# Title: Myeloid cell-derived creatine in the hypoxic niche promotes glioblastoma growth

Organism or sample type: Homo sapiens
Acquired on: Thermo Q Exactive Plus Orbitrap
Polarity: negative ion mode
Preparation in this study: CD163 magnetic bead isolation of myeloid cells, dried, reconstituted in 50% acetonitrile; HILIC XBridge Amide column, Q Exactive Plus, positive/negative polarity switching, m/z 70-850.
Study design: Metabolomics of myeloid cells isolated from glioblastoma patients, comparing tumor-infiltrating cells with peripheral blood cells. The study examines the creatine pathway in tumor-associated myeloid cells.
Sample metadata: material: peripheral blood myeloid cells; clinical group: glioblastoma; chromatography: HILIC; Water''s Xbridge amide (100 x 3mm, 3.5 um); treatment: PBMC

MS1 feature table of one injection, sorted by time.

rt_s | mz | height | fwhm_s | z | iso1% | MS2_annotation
8 | 89.0246 | 1.8e6 | 11 | - | - |
10 | 60.0171 | 3.3e6 | 7 | - | - |
12 | 61.0180 | 2.1e6 | 7 | - | - |
12 | 88.0406 | 1.5e6 | 7 | - | - |
18 | 61.0180 | 2.2e6 | 11 | - | - |
27 | 61.0180 | 2.1e6 | 8 | - | - |
27 | 88.0406 | 1.5e6 | 27 | - | - |
29 | 83.0254 | 9.2e5 | 18 | - | - |
31 | 128.0353 | 5.2e5 | 18 | - | - |
33 | 120.0383 | 1.4e6 | 33 | - | - |
33 | 114.0560 | 7.5e5 | 21 | - | - |
35 | 92.0346 | 9.2e5 | 10 | - | - |
39 | 60.0171 | 3.8e6 | 12 | - | - |
44 | 61.0180 | 2.3e6 | 23 | - | - |
44 | 89.0247 | 1.9e6 | 61 | - | - |
44 | 112.0516 | 1.3e6 | 61 | - | - |
44 | 114.0560 | 7.9e5 | 36 | - | - |
46 | 60.0171 | 3.6e6 | 19 | - | - |
46 | 88.0406 | 1.5e6 | 34 | - | - |
46 | 130.0874 | 1.2e6 | 32 | - | - | C6H12NO2-
54 | 92.0346 | 9.6e5 | 29 | - | - |
54 | 128.0354 | 5.1e5 | 28 | - | - |
57 | 83.0254 | 8.8e5 | 32 | - | - |
57 | 61.9882 | 4.8e5 | 45 | - | - |
59 | 120.0383 | 1.4e6 | 32 | - | - |
59 | 92.0346 | 9.4e5 | 13 | - | - |
62 | 60.0171 | 3.4e6 | 8 | - | - |
67 | 92.0346 | 9.3e5 | 9 | - | - |
75 | 88.0406 | 1.4e6 | 8 | - | - |
77 | 116.0717 | 8.7e5 | 59 | - | - | C5H10NO2-
77 | 83.0254 | 7.7e5 | 6 | - | - |
79 | 61.0181 | 2.4e6 | 7 | - | - |
79 | 130.0874 | 1.2e6 | 17 | - | - | C6H12NO2-
80 | 92.0346 | 9.0e5 | 21 | - | - |
82 | 61.0180 | 2.3e6 | 36 | - | - |
82 | 83.0254 | 7.9e5 | 19 | - | - |
84 | 128.0353 | 5.1e5 | 25 | - | - |
88 | 60.0171 | 3.8e6 | 19 | 1 | 2 |
94 | 60.0172 | 3.6e6 | 8 | - | - |
100 | 61.0181 | 2.2e6 | 12 | - | - |
101 | 120.0383 | 1.4e6 | 19 | - | - |
101 | 130.0874 | 1.2e6 | 21 | - | - | C6H12NO2-
101 | 128.0354 | 5.1e5 | 25 | - | - |
107 | 88.0406 | 1.4e6 | 12 | - | - |
107 | 92.0346 | 8.9e5 | 27 | - | - |
109 | 60.0171 | 3.8e6 | 19 | - | - |
109 | 89.0247 | 1.8e6 | 44 | - | - |
113 | 61.9882 | 4.3e5 | 19 | - | - |
117 | 61.0181 | 2.3e6 | 8 | - | - |
117 | 88.0406 | 1.5e6 | 10 | - | - |
121 | 60.0171 | 3.7e6 | 8 | - | - |
123 | 128.0353 | 5.0e5 | 9 | - | - |
125 | 130.0873 | 1.1e6 | 7 | - | - | C6H12NO2-
128 | 83.0254 | 8.3e5 | 21 | - | - |
132 | 128.0353 | 4.7e5 | 8 | - | - |
136 | 60.0171 | 3.5e6 | 8 | - | - |
138 | 83.0254 | 8.5e5 | 6 | - | - |
140 | 130.0874 | 1.2e6 | 18 | - | - |
142 | 60.0171 | 3.9e6 | 19 | - | - |
142 | 61.0181 | 2.4e6 | 8 | - | - |
144 | 89.0247 | 1.8e6 | 50 | - | - |
144 | 92.0346 | 8.9e5 | 15 | - | - |
146 | 83.0254 | 8.5e5 | 13 | - | - |
146 | 61.9882 | 3.9e5 | 44 | - | - |
151 | 88.0406 | 1.5e6 | 48 | - | - |
151 | 120.0383 | 1.4e6 | 31 | - | - |
151 | 130.0874 | 1.2e6 | 11 | - | - |
151 | 92.0346 | 9.8e5 | 17 | - | - |
157 | 61.0180 | 2.2e6 | 6 | - | - |
161 | 60.0171 | 4.1e6 | 20 | - | - |
161 | 473.2829 | 3.5e6 | 10 | 1 | 28 |
161 | 83.0254 | 6.9e5 | 41 | - | - |
167 | 89.0247 | 1.8e6 | 24 | - | - |
167 | 695.3163 | 1.3e6 | 8 | 1 | 36 |
167 | 313.0787 | 9.4e5 | 9 | - | - |
167 | 339.2004 | 8.4e5 | 8 | 1 | 20 |
167 | 265.1479 | 6.1e5 | 8 | 1 | 18 |
169 | 239.0598 | 1.7e6 | 7 | - | - |
169 | 311.1689 | 1.4e6 | 9 | 1 | 15 |
169 | 325.1846 | 1.1e6 | 9 | 1 | 21 |
169 | 367.2649 | 4.9e5 | 7 | - | - |
169 | 635.4821 | 3.2e5 | 7 | - | - |
171 | 165.0409 | 6.0e5 | 11 | - | - |
171 | 117.9969 | 5.5e5 | 7 | - | - |
171 | 297.1532 | 4.7e5 | 9 | - | - |
172 | 60.0171 | 5.1e6 | 13 | - | - |
172 | 88.0406 | 1.4e6 | 13 | - | - |
174 | 390.2401 | 5.0e5 | 9 | - | - |
174 | 320.1620 | 3.5e5 | 7 | - | - |
176 | 187.0072 | 3.3e6 | 9 | 1 | 8 |
176 | 410.2222 | 2.7e6 | 11 | 1 | 24 |
176 | 809.5235 | 1.6e6 | 9 | 1 | 58 |
176 | 112.0516 | 1.3e6 | 28 | - | - |
176 | 130.0874 | 1.3e6 | 39 | 1 | 10 | C6H12NO2-
176 | 321.1745 | 1.3e6 | 9 | 1 | 15 |
176 | 749.5042 | 6.6e5 | 8 | 1 | 53 |
176 | 128.0353 | 6.3e5 | 120 | - | - |
176 | 61.9882 | 3.3e5 | 8 | - | - |
178 | 434.2667 | 7.2e7 | 9 | 1 | 25 |
178 | 374.2455 | 1.9e7 | 9 | 1 | 22 |
